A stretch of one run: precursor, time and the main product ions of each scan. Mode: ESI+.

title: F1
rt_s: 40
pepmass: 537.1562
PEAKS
136.0815  4
236.0462  17
258.0847  4
278.0502  12
279.1416  4
280.0730  100
281.0819  10
282.0729  9
283.0871  4

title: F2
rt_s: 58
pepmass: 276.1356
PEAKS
100.1119  69
101.1143  5
120.0833  5
132.0539  9
141.0078  5
184.0483  28
185.0667  5
186.0583  7
220.0786  5
276.1342  100

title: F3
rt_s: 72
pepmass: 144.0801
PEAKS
84.9598  12
98.0113  6
98.9746  5
116.0505  5
117.0555  5
117.0743  8
123.0821  4
139.9989  5
142.0673  5
144.0781  100

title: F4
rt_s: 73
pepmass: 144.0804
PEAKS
84.9600  5
99.0441  10
115.0518  15
134.0085  7
144.0823  100

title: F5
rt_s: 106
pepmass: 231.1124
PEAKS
130.0628  10
143.0714  12
158.0956  86
159.0986  17
168.0804  7
185.1162  7
188.0713  38
214.0876  56
215.0942  6
231.1149  100

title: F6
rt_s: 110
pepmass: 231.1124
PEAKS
116.0591  6
143.0732  12
156.0767  12
158.0948  43
168.0831  19
187.1368  7
188.0705  32
196.0782  6
214.0857  90
231.1099  100

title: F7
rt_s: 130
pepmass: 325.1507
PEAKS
116.0670  4
143.0547  9
148.0518  5
178.0635  2
181.0855  37
185.1618  5
213.1627  5
306.1857  2
323.2031  4
325.1496  100

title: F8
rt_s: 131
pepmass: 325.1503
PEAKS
137.0603  5
138.0672  5
143.0551  5
148.0518  5
153.1243  4
181.0570  7
181.0853  62
221.1036  4
323.2047  5
325.1520  100

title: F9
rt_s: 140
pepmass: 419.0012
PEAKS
81.0331  19
85.0268  18
86.0983  25
146.9979  15
157.0848  14
199.0681  14
201.1241  17
221.0216  18
238.9785  22
419.0022  100

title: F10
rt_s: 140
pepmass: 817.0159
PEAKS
221.0170  11
238.9833  13
240.9795  7
416.9905  33
417.9918  20
419.0023  100
420.0079  19
420.9993  68
422.9865  12
815.4120  7

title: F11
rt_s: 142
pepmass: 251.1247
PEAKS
120.0788  30
203.0602  12
204.9988  5
205.1588  9
233.1262  7
251.1256  100

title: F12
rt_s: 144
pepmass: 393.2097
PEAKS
86.0963  25
116.0706  30
129.1035  28
136.0745  29
165.0562  22
171.0850  27
185.1730  20
234.0958  22
249.1218  27
393.2095  100

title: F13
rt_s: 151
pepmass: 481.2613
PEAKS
84.0805  16
86.0945  20
110.0707  29
132.0851  13
138.0906  19
161.0603  23
227.0835  14
476.2921  15
479.2265  14
481.2595  100

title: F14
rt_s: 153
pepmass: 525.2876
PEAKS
120.0780  18
136.0780  17
156.0136  23
161.0946  16
227.0681  28
243.1408  18
257.0780  21
267.1088  17
279.1368  24
525.2916  100

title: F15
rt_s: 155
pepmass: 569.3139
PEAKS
86.0961  35
87.0987  15
167.0377  20
213.1287  16
227.1050  21
260.1663  21
281.1884  17
313.1013  15
485.1996  16
569.3148  100

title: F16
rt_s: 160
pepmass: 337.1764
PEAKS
124.0717  11
136.0751  8
164.0694  36
165.0719  10
180.0952  4
182.0808  100
183.0847  14
319.1751  4
329.1459  3
337.1719  4

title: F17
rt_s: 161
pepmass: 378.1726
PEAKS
120.0792  6
155.0155  9
219.1488  9
229.1523  8
247.1456  8
304.0998  100
305.1015  16
360.1624  18
376.2295  5
378.1732  38

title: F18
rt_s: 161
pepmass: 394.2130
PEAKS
86.0948  15
124.0747  19
134.0598  10
135.0988  8
138.0901  8
144.0802  10
180.1010  100
233.1668  12
271.1254  11
303.1673  72

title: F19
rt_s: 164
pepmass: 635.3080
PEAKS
180.0984  8
224.1279  7
269.1277  6
270.1331  6
284.1558  7
343.1655  100
344.1728  29
467.2296  7
633.3428  16
635.3110  46

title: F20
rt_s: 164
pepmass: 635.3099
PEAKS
136.0722  8
210.1173  11
225.1355  8
239.1547  10
269.1280  20
284.1501  14
343.1643  100
344.1697  32
633.3379  11
635.3065  28

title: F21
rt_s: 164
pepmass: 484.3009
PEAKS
83.0602  10
95.0607  11
120.0759  12
156.0760  12
166.0885  9
303.1662  9
376.1485  9
466.2826  9
482.3046  12
484.3023  100

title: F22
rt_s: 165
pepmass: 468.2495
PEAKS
110.0700  8
210.1147  13
211.1235  11
269.1249  13
285.1603  37
343.1657  13
344.1724  100
345.1825  13
466.2910  87
468.2472  91

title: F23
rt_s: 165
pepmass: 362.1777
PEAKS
107.0466  42
132.0555  36
138.0401  21
149.0838  22
181.0529  70
182.0646  63
183.0686  24
238.0882  21
288.1051  100
344.1720  51

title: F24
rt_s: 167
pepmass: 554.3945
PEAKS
136.0769  11
199.1797  19
227.1744  44
229.1540  100
244.1675  9
326.2417  15
328.2277  26
494.7454  11
501.1458  9
536.3064  10

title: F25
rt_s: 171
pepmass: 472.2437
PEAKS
124.0739  6
150.0577  7
168.0707  9
180.1019  100
181.1019  18
301.1472  6
303.1670  33
347.1588  46
348.1677  9
472.2444  13

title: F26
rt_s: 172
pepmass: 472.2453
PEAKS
108.0394  17
120.0836  25
124.0779  15
125.0782  17
165.1378  18
180.1008  100
347.1592  59
409.6543  16
454.2542  16
469.3526  21

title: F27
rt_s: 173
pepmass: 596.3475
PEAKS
211.1224  23
225.1390  15
285.1586  17
343.1650  74
344.1704  100
345.1736  60
468.2488  13
469.2550  13
593.3278  79
594.3322  36

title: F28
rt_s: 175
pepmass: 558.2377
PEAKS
120.0795  3
121.0887  3
124.0747  16
138.0916  4
162.0932  3
180.1013  100
181.1035  7
303.1698  81
304.1744  10

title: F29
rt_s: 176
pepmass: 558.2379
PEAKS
120.0819  5
121.0863  9
124.0751  16
138.0904  5
156.0112  3
180.1014  100
181.1062  10
303.1707  72
304.1740  6

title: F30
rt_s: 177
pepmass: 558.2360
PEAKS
120.0806  6
121.0890  6
124.0738  18
138.0908  6
156.0073  4
180.1013  100
181.1050  10
303.1696  63
304.1729  9
305.1832  3

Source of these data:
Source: Homo sapiens
Instrument: maXis
Clinical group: liver cirrhosis
Method: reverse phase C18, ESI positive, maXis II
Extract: methanol-water (1:1)
Material: feces
Title: twin study
